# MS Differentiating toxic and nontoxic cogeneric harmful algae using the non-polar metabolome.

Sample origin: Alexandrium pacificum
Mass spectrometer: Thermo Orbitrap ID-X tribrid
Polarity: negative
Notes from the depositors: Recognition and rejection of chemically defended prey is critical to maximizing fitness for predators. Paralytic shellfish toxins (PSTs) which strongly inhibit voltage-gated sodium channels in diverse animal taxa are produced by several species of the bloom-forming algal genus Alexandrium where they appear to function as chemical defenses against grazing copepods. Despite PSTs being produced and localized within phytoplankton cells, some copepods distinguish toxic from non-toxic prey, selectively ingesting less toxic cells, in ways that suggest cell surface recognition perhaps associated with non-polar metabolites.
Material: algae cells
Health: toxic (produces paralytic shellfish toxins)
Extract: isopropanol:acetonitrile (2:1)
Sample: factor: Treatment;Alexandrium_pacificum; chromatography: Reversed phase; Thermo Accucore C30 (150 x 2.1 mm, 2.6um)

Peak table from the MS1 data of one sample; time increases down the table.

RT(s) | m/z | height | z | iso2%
139 | 744.400 | 1.5e5 | - | -
140 | 962.932 | 8.4e5 | 1 | -
140 | 757.436 | 7.9e5 | 1 | -
140 | 877.499 | 5.9e5 | 1 | -
140 | 887.483 | 4.5e5 | 1 | -
140 | 817.412 | 3.7e5 | - | -
140 | 961.532 | 3.1e5 | - | -
140 | 771.469 | 2.2e5 | - | -
140 | 383.353 | 2.1e5 | - | -
140 | 717.425 | 1.9e5 | - | -
140 | 754.462 | 1.7e5 | - | -
140 | 635.453 | 1.7e5 | - | -
140 | 717.379 | 1.6e5 | - | -
140 | 669.377 | 6.3e5 | - | -
140 | 172.830 | 6.2e5 | - | -
140 | 793.412 | 4.3e5 | 1 | -
140 | 895.554 | 3.4e5 | 1 | -
140 | 657.404 | 3.3e5 | - | -
140 | 411.359 | 3.2e5 | - | -
140 | 620.356 | 2.8e5 | - | -
140 | 890.564 | 2.8e5 | - | -
140 | 1025.489 | 2.6e5 | 1 | -
140 | 931.471 | 2.4e5 | - | -
140 | 847.486 | 2.3e5 | - | -
140 | 599.452 | 1.9e5 | - | -
140 | 697.454 | 1.9e5 | - | -
140 | 927.544 | 1.5e5 | - | -
141 | 168.836 | 6.3e5 | - | -
141 | 539.306 | 1.8e5 | - | -
142 | 861.420 | 2.9e5 | - | -
142 | 415.307 | 2.8e5 | - | -
142 | 651.339 | 2.6e5 | - | -
142 | 353.142 | 2.0e5 | - | -
142 | 1038.567 | 1.9e5 | - | -
142 | 837.548 | 4.3e5 | - | -
142 | 403.267 | 2.5e5 | - | -
143 | 513.417 | 5.2e5 | - | -
143 | 429.267 | 5.0e5 | - | -
143 | 607.385 | 3.9e5 | - | -
143 | 753.459 | 2.8e5 | - | -
143 | 438.267 | 2.8e5 | - | -
143 | 405.278 | 2.0e5 | - | -
143 | 909.525 | 7.5e5 | 1 | -
143 | 842.491 | 7.5e5 | 1 | -
143 | 527.433 | 7.0e5 | - | -
143 | 765.446 | 6.5e5 | - | -
143 | 583.457 | 6.0e5 | 1 | -
143 | 497.349 | 5.8e5 | - | -
143 | 463.380 | 5.5e5 | - | -
143 | 742.379 | 5.5e5 | - | -
143 | 687.394 | 4.7e5 | 1 | -
143 | 541.449 | 4.4e5 | - | -
143 | 611.452 | 4.2e5 | - | -
143 | 777.446 | 4.2e5 | - | -
143 | 495.370 | 4.0e5 | - | -
143 | 598.328 | 3.9e5 | - | -
143 | 695.510 | 3.9e5 | - | -
143 | 881.539 | 3.8e5 | - | -
143 | 653.463 | 3.5e5 | - | -
143 | 327.290 | 3.4e5 | - | -
143 | 357.301 | 2.9e5 | - | -
143 | 645.377 | 2.8e5 | - | -
143 | 682.349 | 2.8e5 | - | -
143 | 651.351 | 2.7e5 | - | -
143 | 341.269 | 2.7e5 | - | -
143 | 793.442 | 2.6e5 | - | -
143 | 1053.520 | 1.8e5 | - | -
143 | 735.542 | 1.6e5 | - | -
144 | 481.300 | 8.7e5 | - | -
144 | 465.396 | 8.6e5 | 1 | -
144 | 297.244 | 8.5e5 | - | -
144 | 551.433 | 8.2e5 | - | -
144 | 581.442 | 8.2e5 | 1 | -
144 | 643.338 | 8.2e5 | - | -
144 | 567.426 | 8.2e5 | - | -
144 | 441.359 | 7.3e5 | 1 | -
144 | 523.402 | 7.1e5 | - | -
144 | 443.302 | 6.8e5 | - | -
144 | 509.362 | 6.6e5 | - | -
144 | 479.375 | 5.8e5 | - | -
144 | 853.543 | 5.6e5 | 1 | -
144 | 786.428 | 5.5e5 | - | -
144 | 869.473 | 5.2e5 | 1 | -
144 | 465.336 | 5.1e5 | - | -
144 | 611.489 | 4.8e5 | - | -
144 | 427.201 | 4.5e5 | - | -
144 | 553.412 | 4.5e5 | - | -
144 | 885.569 | 4.4e5 | - | -
144 | 779.462 | 4.4e5 | 1 | -
144 | 398.328 | 4.4e5 | - | -
144 | 487.299 | 4.4e5 | - | -
144 | 607.458 | 4.3e5 | - | -
144 | 826.445 | 4.1e5 | - | -
144 | 457.333 | 3.8e5 | - | -
144 | 757.420 | 3.5e5 | - | -
144 | 585.364 | 3.5e5 | - | -
144 | 525.344 | 3.3e5 | - | -
144 | 609.437 | 3.3e5 | - | -
144 | 701.428 | 2.8e5 | - | -
144 | 565.410 | 2.7e5 | - | -
144 | 441.395 | 2.6e5 | - | -
144 | 669.437 | 2.5e5 | - | -
144 | 508.365 | 2.3e5 | - | -
144 | 591.463 | 2.3e5 | - | -
144 | 856.579 | 2.3e5 | - | -
144 | 697.526 | 2.2e5 | - | -
144 | 788.472 | 2.0e5 | - | -
144 | 641.463 | 2.0e5 | - | -
144 | 455.192 | 1.8e5 | - | -
144 | 753.552 | 1.7e5 | - | -
144 | 823.452 | 1.6e5 | - | -
144 | 787.477 | 8.2e5 | 1 | -
144 | 353.306 | 8.1e5 | - | -
144 | 623.489 | 7.4e5 | 1 | -
144 | 759.451 | 7.3e5 | 1 | -
144 | 787.427 | 7.3e5 | 1 | 34
144 | 493.391 | 7.1e5 | 1 | -
144 | 430.195 | 6.9e5 | 1 | -
144 | 537.417 | 6.8e5 | 1 | -
144 | 708.423 | 6.7e5 | - | -
144 | 595.457 | 6.5e5 | 1 | -
144 | 399.312 | 6.5e5 | - | -
144 | 507.407 | 6.4e5 | 1 | -
144 | 784.427 | 6.1e5 | - | -
144 | 883.509 | 5.8e5 | - | -
144 | 581.478 | 5.0e5 | 1 | -
144 | 641.440 | 4.9e5 | - | -
144 | 651.484 | 4.7e5 | - | -
144 | 597.413 | 4.7e5 | - | -
144 | 469.318 | 4.6e5 | - | -
144 | 675.425 | 4.3e5 | 2 | -
144 | 521.422 | 4.2e5 | 1 | -
144 | 721.411 | 3.9e5 | - | -
144 | 621.473 | 3.8e5 | - | -
144 | 665.500 | 3.7e5 | 1 | -
144 | 597.473 | 3.5e5 | - | -
144 | 653.475 | 3.5e5 | - | -
144 | 685.466 | 3.4e5 | - | -
144 | 539.360 | 3.4e5 | - | -
144 | 599.395 | 3.3e5 | - | -
144 | 781.477 | 3.1e5 | - | -
144 | 561.319 | 3.1e5 | - | -
144 | 325.184 | 3.0e5 | - | -
144 | 380.280 | 2.9e5 | - | -
144 | 855.559 | 2.9e5 | - | -
144 | 681.495 | 2.9e5 | - | -
144 | 593.442 | 2.9e5 | - | -
144 | 723.542 | 2.6e5 | - | -
144 | 947.526 | 2.6e5 | - | -
144 | 714.462 | 2.5e5 | - | -
144 | 285.244 | 2.4e5 | - | -
144 | 737.521 | 2.4e5 | - | -
144 | 679.479 | 2.3e5 | - | -
144 | 641.500 | 2.3e5 | - | -
144 | 721.526 | 2.3e5 | - | -
144 | 773.461 | 1.8e5 | - | -
144 | 697.490 | 1.8e5 | - | -
144 | 160.974 | 1.6e5 | - | -
145 | 669.354 | 8.5e5 | - | -
145 | 812.515 | 8.4e5 | 1 | -
145 | 698.467 | 8.2e5 | 1 | -
145 | 857.506 | 7.9e5 | 1 | -
145 | 455.411 | 7.7e5 | 1 | -
145 | 683.419 | 7.5e5 | - | -
145 | 565.447 | 7.3e5 | 1 | -
145 | 687.337 | 6.9e5 | 1 | -
145 | 742.430 | 6.8e5 | 1 | -
145 | 785.426 | 6.7e5 | - | -
145 | 625.468 | 6.4e5 | 1 | -
145 | 397.369 | 5.9e5 | - | -
145 | 467.411 | 5.7e5 | - | -
145 | 173.435 | 5.6e5 | - | -
145 | 579.463 | 5.2e5 | 1 | -
145 | 929.559 | 5.0e5 | - | -
145 | 639.484 | 5.0e5 | 1 | -
145 | 483.370 | 4.9e5 | - | -
145 | 709.435 | 4.9e5 | - | -
145 | 553.389 | 4.8e5 | - | -
145 | 607.361 | 4.5e5 | - | -
145 | 455.338 | 4.1e5 | - | -
145 | 921.525 | 4.1e5 | 1 | -
145 | 471.333 | 4.0e5 | - | -
145 | 826.532 | 3.9e5 | - | -
145 | 783.426 | 3.9e5 | - | -
145 | 401.291 | 3.6e5 | - | -
145 | 579.426 | 3.6e5 | - | -
145 | 863.436 | 3.2e5 | - | -
145 | 449.328 | 3.2e5 | - | -
145 | 775.477 | 3.1e5 | - | -
145 | 563.431 | 3.0e5 | - | -
145 | 553.376 | 3.0e5 | - | -
145 | 927.493 | 2.9e5 | - | -
145 | 577.447 | 2.9e5 | - | -
145 | 901.510 | 2.7e5 | - | -
145 | 627.484 | 2.7e5 | - | -
145 | 849.500 | 2.6e5 | - | -
145 | 549.418 | 2.6e5 | - | -
145 | 683.510 | 2.5e5 | - | -
145 | 663.484 | 2.4e5 | - | -
145 | 737.557 | 2.3e5 | - | -
